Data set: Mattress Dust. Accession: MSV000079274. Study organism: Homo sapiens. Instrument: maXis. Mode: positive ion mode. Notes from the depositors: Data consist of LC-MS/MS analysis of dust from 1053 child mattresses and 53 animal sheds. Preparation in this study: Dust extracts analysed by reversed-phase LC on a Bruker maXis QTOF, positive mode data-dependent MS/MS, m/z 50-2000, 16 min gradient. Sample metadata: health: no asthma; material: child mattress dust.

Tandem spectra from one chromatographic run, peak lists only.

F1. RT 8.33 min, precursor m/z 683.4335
peak_mz = 683.430; 133.087
Intensity = 999; 30

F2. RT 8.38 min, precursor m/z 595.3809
peak_mz = 595.382; 509.274
Intensity = 999; 22

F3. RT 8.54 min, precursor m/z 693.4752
peak_mz = 693.475
Intensity = 999

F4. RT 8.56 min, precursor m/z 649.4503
peak_mz = 649.451; 649.281
Intensity = 999; 5

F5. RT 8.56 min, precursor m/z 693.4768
peak_mz = 693.474
Intensity = 999

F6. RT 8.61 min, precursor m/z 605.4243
peak_mz = 605.424
Intensity = 999

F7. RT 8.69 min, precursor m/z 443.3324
peak_mz = 443.329; 309.276; 323.297; 325.307; 324.297; 310.277
Intensity = 999; 261; 211; 129; 100; 66

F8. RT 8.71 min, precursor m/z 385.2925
peak_mz = 385.292; 297.277; 298.281; 324.327; 325.334
Intensity = 999; 160; 26; 19; 6

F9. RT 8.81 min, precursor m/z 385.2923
peak_mz = 385.291; 297.279; 324.329; 298.282
Intensity = 999; 296; 86; 82

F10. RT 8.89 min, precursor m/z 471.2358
peak_mz = 471.235; 142.938; 165.095
Intensity = 999; 121; 51

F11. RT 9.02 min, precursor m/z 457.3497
peak_mz = 457.348; 337.308; 311.291; 338.314
Intensity = 999; 170; 68; 56

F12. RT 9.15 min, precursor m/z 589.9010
peak_mz = 133.084; 166.092; 377.216; 177.111; 144.076; 333.189; 175.098; 463.241
Intensity = 999; 877; 718; 708; 630; 610; 390; 376

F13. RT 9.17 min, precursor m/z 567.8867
peak_mz = 133.086; 333.187; 177.110; 188.101; 377.209; 144.075; 334.186; 378.210; 309.278; 463.252; 117.088; 421.236
Intensity = 999; 535; 440; 382; 363; 352; 261; 237; 221; 214; 202; 184

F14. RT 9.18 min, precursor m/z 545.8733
peak_mz = 177.111; 133.086; 144.075; 166.091; 333.184; 377.211; 210.109; 375.191; 463.243; 188.103; 429.281; 479.254; 421.242; 523.252; 427.302; 117.090; 443.299; 199.128
Intensity = 999; 784; 570; 375; 329; 307; 218; 187; 169; 168; 163; 157; 153; 143; 141; 133; 132; 121

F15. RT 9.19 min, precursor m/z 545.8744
peak_mz = 133.086; 377.213; 144.077; 177.111; 333.184; 289.160; 221.137; 188.103; 210.119; 463.254; 525.291; 331.179; 117.092; 166.087; 241.250; 286.215; 443.297
Intensity = 999; 744; 633; 631; 428; 377; 343; 315; 226; 218; 218; 198; 173; 166; 160; 135; 130

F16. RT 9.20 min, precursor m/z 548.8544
peak_mz = 548.854; 133.084; 177.113; 144.074; 333.186; 166.089; 377.210; 188.099; 289.164; 134.088; 419.226
Intensity = 999; 118; 105; 96; 67; 63; 50; 44; 39; 38; 38

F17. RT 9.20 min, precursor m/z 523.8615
peak_mz = 133.086; 177.111; 377.215; 333.186; 144.076; 166.089; 283.259; 289.163; 419.226; 221.137; 471.329; 375.205; 102.068; 421.240; 427.300; 175.096; 463.243; 378.210; 413.288; 501.330
Intensity = 999; 800; 631; 433; 383; 319; 271; 247; 205; 202; 201; 199; 191; 187; 187; 180; 177; 169; 146; 144

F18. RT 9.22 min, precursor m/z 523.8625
peak_mz = 133.086; 177.112; 144.076; 166.089; 377.208; 188.102; 221.138; 421.237; 199.129; 463.258; 283.264; 265.160; 210.119; 102.065; 333.187; 199.094
Intensity = 999; 901; 454; 319; 300; 281; 280; 265; 216; 204; 201; 191; 187; 181; 165; 141

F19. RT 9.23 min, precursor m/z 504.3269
peak_mz = 504.327; 333.186; 133.086; 177.109; 144.077; 501.369; 502.367; 166.092; 419.216; 501.818; 463.250; 289.163; 175.097
Intensity = 999; 97; 92; 73; 57; 56; 49; 33; 31; 30; 29; 28; 25

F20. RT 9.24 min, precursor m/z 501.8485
peak_mz = 133.086; 177.112; 166.086; 144.075; 377.218; 333.189; 375.203; 102.068; 331.168; 481.259; 419.225; 221.137; 289.163; 233.068; 421.249; 188.108; 427.307; 261.135; 178.113; 399.270; 413.296; 391.202
Intensity = 999; 799; 582; 384; 366; 359; 302; 293; 274; 267; 237; 203; 202; 175; 175; 174; 172; 157; 156; 149; 144; 134

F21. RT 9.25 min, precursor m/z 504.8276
peak_mz = 504.826; 177.113; 377.218; 144.077; 133.088; 333.188; 463.260; 166.087; 481.258; 421.237; 502.377
Intensity = 999; 93; 93; 65; 52; 47; 37; 36; 35; 34; 33

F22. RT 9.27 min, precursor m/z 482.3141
peak_mz = 482.314; 144.076; 177.111; 333.191; 133.087; 377.213; 375.207; 166.090; 221.137; 479.295; 437.236; 421.242; 289.164; 480.376; 443.300; 283.174; 413.292; 427.303
Intensity = 999; 124; 83; 66; 66; 62; 62; 54; 50; 46; 38; 34; 32; 31; 29; 28; 25; 24

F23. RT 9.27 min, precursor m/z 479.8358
peak_mz = 133.087; 177.112; 144.075; 166.090; 333.189; 375.199; 377.213; 289.163; 221.134; 419.221; 437.230; 188.097; 399.273; 334.196; 175.096; 331.170; 443.301; 463.252; 421.237; 117.092
Intensity = 999; 687; 491; 482; 328; 308; 299; 220; 198; 169; 163; 159; 159; 155; 153; 153; 150; 149; 145; 139

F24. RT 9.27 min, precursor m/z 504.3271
peak_mz = 504.326; 133.086; 501.373; 144.081; 177.114; 481.255; 502.387; 501.813
Intensity = 999; 101; 84; 71; 70; 59; 49; 43

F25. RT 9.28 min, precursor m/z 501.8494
peak_mz = 177.110; 377.216; 133.086; 333.189; 102.069; 289.159; 166.091; 375.199; 481.270
Intensity = 999; 685; 521; 448; 371; 328; 305; 286; 281

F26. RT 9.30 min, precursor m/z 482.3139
peak_mz = 482.312; 133.086; 479.814; 375.198; 377.213; 166.091; 333.186; 289.154
Intensity = 999; 79; 61; 44; 44; 43; 36; 36

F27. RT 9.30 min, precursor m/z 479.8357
peak_mz = 333.185; 133.087; 144.075; 377.220; 177.113; 378.225; 166.091; 188.104; 429.291
Intensity = 999; 949; 949; 814; 571; 505; 444; 417; 413

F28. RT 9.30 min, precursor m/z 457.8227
peak_mz = 133.086; 144.076; 333.178; 221.137; 177.112; 377.218; 347.144; 437.235; 134.088
Intensity = 999; 661; 619; 608; 597; 548; 541; 436; 417

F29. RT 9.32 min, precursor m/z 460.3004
peak_mz = 460.299; 457.792; 133.084; 333.186; 457.282; 437.227; 377.217
Intensity = 999; 79; 67; 47; 44; 42; 41

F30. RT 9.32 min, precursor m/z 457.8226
peak_mz = 133.084; 333.184; 177.113; 309.277; 419.219; 339.322; 221.139; 166.089
Intensity = 999; 823; 785; 785; 758; 631; 620; 577
